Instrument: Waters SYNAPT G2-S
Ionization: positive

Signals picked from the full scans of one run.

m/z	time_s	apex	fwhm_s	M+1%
403.110	570	3.5e2	7	-
714.537	570	3.4e2	8	-
663.466	570	2.9e2	7	-
488.396	570	2.8e2	7	-
627.434	570	2.5e2	16	-
904.740	570	2.4e2	10	-
734.578	570	2.1e2	12	-
284.295	571	1.4e3	6	-
759.220	571	9.0e2	21	-
486.502	571	5.6e2	6	-
517.339	571	5.0e2	21	-
313.186	571	4.9e2	58	-
687.555	571	4.6e2	11	-
661.503	571	4.4e2	14	56
664.507	571	4.4e2	10	-
636.467	571	4.3e2	10	-
724.513	571	3.4e2	12	-
738.560	571	3.3e2	21	-
577.424	571	2.8e2	10	-
732.596	573	1.0e3	4	35
839.653	573	4.2e2	15	-
483.220	573	3.8e2	37	-
187.145	573	2.9e2	12	-
439.426	574	1.1e3	7	-
727.545	574	5.4e2	11	-
482.407	574	5.2e2	34	-
808.736	574	4.8e2	19	-
871.656	574	4.3e2	7	-
579.331	574	3.8e2	22	-
790.641	574	3.5e2	19	-
399.159	574	3.4e2	7	-
777.631	574	3.3e2	15	-
399.250	574	3.0e2	16	-
489.210	575	1.0e3	39	24
962.729	575	9.0e2	8	87
385.235	575	8.6e2	5	-
414.431	575	7.3e2	5	-
490.382	575	5.0e2	5	-
826.617	575	3.6e2	6	-
839.130	575	3.4e2	11	-
759.573	575	3.3e2	8	-
638.395	575	3.2e2	13	-
149.024	575	3.0e2	7	-
189.114	575	2.9e2	6	-
689.488	576	1.4e3	6	32
383.315	576	9.2e2	7	-
820.562	576	3.4e2	31	-
746.565	576	3.2e2	12	-
750.606	576	2.8e2	10	-
540.381	576	2.4e2	15	-
784.577	576	2.2e2	5	-
148.088	576	2.2e2	10	-
445.263	577	9.0e2	95	-
703.547	577	8.8e2	38	-
505.186	577	7.9e2	8	-
594.369	577	6.0e2	70	-
694.543	577	4.6e2	54	-
841.661	577	4.4e2	10	-
853.720	577	4.4e2	4	-
838.648	577	4.4e2	12	-
743.525	577	3.1e2	13	-
551.417	577	2.8e2	10	-
720.525	578	6.3e2	10	-
921.724	578	5.3e2	23	-
952.730	578	4.4e2	37	-
675.519	578	4.3e2	26	-
835.236	578	3.7e2	12	-
896.714	578	3.2e2	19	-
797.621	578	3.0e2	25	-
747.566	578	2.9e2	4	-
479.333	578	2.7e2	6	-
623.450	579	1.5e3	3	-
694.519	579	5.3e2	8	-
845.697	579	5.0e2	10	-
903.735	579	4.0e2	60	-
801.630	579	3.9e2	10	-
688.519	579	3.8e2	11	-
802.697	579	3.3e2	11	-
402.242	579	2.7e2	15	-
917.694	579	2.3e2	13	-
776.537	580	8.1e2	15	-
782.595	580	6.9e2	35	-
830.670	580	6.2e2	16	-
849.772	580	4.9e2	14	-
864.684	580	4.3e2	21	-
523.600	580	4.0e2	30	-
729.562	580	3.3e2	12	-
661.495	580	3.2e2	10	-
684.517	580	3.2e2	18	-
121.040	580	3.0e2	23	-
567.391	580	2.6e2	14	-
423.220	580	2.6e2	14	-
392.312	581	1.5e3	5	-
814.581	581	8.2e2	31	-
773.578	581	5.9e2	7	-
551.503	581	5.6e2	25	-
777.619	581	4.6e2	10	-
787.624	581	3.4e2	17	-
821.738	581	2.8e2	21	-
883.713	581	2.8e2	9	-
527.246	581	2.4e2	14	-
441.297	582	1.4e3	51	26
493.350	582	1.4e3	9	27
439.296	582	1.2e3	7	-
423.323	582	1.1e3	5	-
544.456	582	9.1e2	8	32
782.721	582	7.0e2	12	-
836.766	582	6.1e2	20	-
399.326	582	6.0e2	10	-
758.228	582	5.2e2	12	-
607.360	582	4.8e2	25	-
870.695	582	4.8e2	17	-
291.142	582	4.5e2	61	-
705.513	582	4.3e2	11	-
600.471	582	4.2e2	16	-
799.682	582	4.1e2	17	-
860.628	582	4.1e2	6	-
825.692	582	4.0e2	16	-
816.713	582	3.9e2	10	-
900.795	582	3.8e2	36	-
842.724	582	3.8e2	18	-
414.268	582	3.7e2	10	-
823.760	582	3.6e2	7	-
762.576	582	3.4e2	14	-
787.682	582	3.3e2	11	-
809.742	582	3.3e2	45	-
798.557	582	3.3e2	15	-
898.784	582	3.2e2	9	-
811.755	582	2.8e2	12	-
481.293	582	2.8e2	12	-
578.341	582	2.7e2	9	-
805.655	582	2.5e2	7	-
509.322	583	1.2e3	21	-
719.521	583	1.2e3	27	-
347.316	583	7.4e2	10	-
827.650	583	4.8e2	17	-
813.696	583	4.0e2	10	-
732.601	583	3.9e2	11	-
733.594	583	3.6e2	9	-
831.655	583	3.1e2	12	-
703.491	583	2.8e2	13	-
490.213	583	2.7e2	5	-
733.504	583	2.7e2	19	-
794.601	585	1.1e3	30	-
728.545	585	9.7e2	9	-
640.500	585	4.9e2	6	-
737.551	585	4.8e2	25	-
717.502	585	3.9e2	8	-
506.186	585	2.7e2	18	-
728.550	586	9.8e2	8	-
1020.774	586	7.9e2	5	-
772.580	586	7.7e2	13	-
698.593	586	5.4e2	22	-
683.508	586	4.5e2	18	-
577.370	586	4.2e2	22	-
742.619	586	3.3e2	11	72
747.571	586	3.0e2	12	-
830.685	586	2.6e2	10	-
806.725	586	2.4e2	17	-
817.660	587	1.2e3	6	-
519.404	587	1.1e3	6	54
832.638	587	1.1e3	4	59
684.524	587	9.9e2	8	46
768.588	587	8.2e2	14	-
510.891	587	7.4e2	5	92
485.302	587	5.1e2	40	-
815.598	587	4.7e2	16	-
759.560	587	4.1e2	11	-
787.669	587	4.1e2	11	-
682.634	587	3.5e2	7	-
626.658	587	3.5e2	15	-
814.605	587	3.2e2	8	-
788.614	588	9.8e2	3	54
593.345	588	6.6e2	10	58
833.239	588	6.1e2	22	-
826.627	588	5.5e2	59	-
479.333	588	5.2e2	15	-
788.600	588	5.2e2	11	-
721.519	588	4.8e2	18	-
596.474	588	4.7e2	9	-
827.634	588	4.7e2	18	-
744.540	588	4.3e2	21	-
723.623	588	3.8e2	12	-
730.566	588	3.6e2	9	-
635.489	588	3.6e2	33	-
591.385	588	3.4e2	9	-
893.700	588	3.4e2	23	-
228.204	588	3.2e2	24	-
709.500	588	2.8e2	11	-
797.747	588	2.7e2	8	-
595.373	588	2.4e2	8	-
601.434	589	1.1e3	31	-
745.591	589	6.2e2	11	40
836.610	589	6.0e2	8	-
391.342	589	5.3e2	9	-
617.402	589	4.7e2	6	-
965.773	589	4.0e2	18	-
869.710	589	3.9e2	8	-
746.541	589	3.8e2	9	-
729.565	589	3.5e2	8	-
